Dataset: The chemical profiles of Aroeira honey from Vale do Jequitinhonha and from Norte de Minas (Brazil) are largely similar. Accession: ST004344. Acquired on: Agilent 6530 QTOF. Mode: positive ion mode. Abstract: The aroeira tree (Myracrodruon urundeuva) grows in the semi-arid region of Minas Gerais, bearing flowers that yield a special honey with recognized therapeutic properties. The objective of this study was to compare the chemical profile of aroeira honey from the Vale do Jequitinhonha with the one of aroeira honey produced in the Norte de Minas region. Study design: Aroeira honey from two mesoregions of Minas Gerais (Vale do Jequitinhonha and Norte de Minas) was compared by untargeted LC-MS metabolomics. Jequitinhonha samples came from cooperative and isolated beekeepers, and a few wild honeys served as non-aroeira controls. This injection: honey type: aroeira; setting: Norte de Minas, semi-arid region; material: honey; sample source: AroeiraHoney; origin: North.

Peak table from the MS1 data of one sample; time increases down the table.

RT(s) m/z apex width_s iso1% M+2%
145 273.585 1.0e3 3 - -
145 364.098 4.2e3 4 - -
145 695.209 4.0e3 2 - -
145 363.603 3.8e3 2 - -
145 542.151 3.1e3 2 - -
145 606.189 2.6e3 2 - -
145 264.075 2.4e3 3 - -
145 499.071 2.2e3 2 - -
145 775.136 2.2e3 2 - -
145 776.737 2.1e3 4 - -
145 622.171 2.0e3 3 - -
145 738.150 1.9e3 2 - -
145 611.054 1.8e3 3 - -
145 436.135 1.6e3 5 - -
145 623.175 1.6e3 2 - -
145 101.008 1.6e3 7 - -
145 703.195 1.5e3 2 - -
145 172.061 1.3e3 5 - -
145 567.101 1.3e3 3 - -
145 439.054 1.1e3 4 - -
145 506.135 1.0e3 5 - -
146 270.064 4.0e3 3 - -
146 201.046 2.5e3 7 - -
146 857.261 2.4e3 4 48 -
146 152.024 2.0e3 8 - -
146 784.221 1.9e3 3 - -
146 132.065 3.1e3 3 - -
146 865.248 1.2e3 4 62 -
147 282.075 3.7e3 7 - -
147 216.087 3.6e3 7 - -
147 182.996 3.0e3 8 - -
147 487.169 2.5e3 7 - -
147 182.537 1.8e3 6 - -
147 126.056 1.5e3 8 - -
147 183.047 1.5e3 4 - -
147 283.069 1.4e3 7 - -
147 1019.313 1.1e3 4 - -
147 372.080 1.0e3 4 - -
147 929.275 1.2e3 3 - -
148 311.075 4.2e3 4 - -
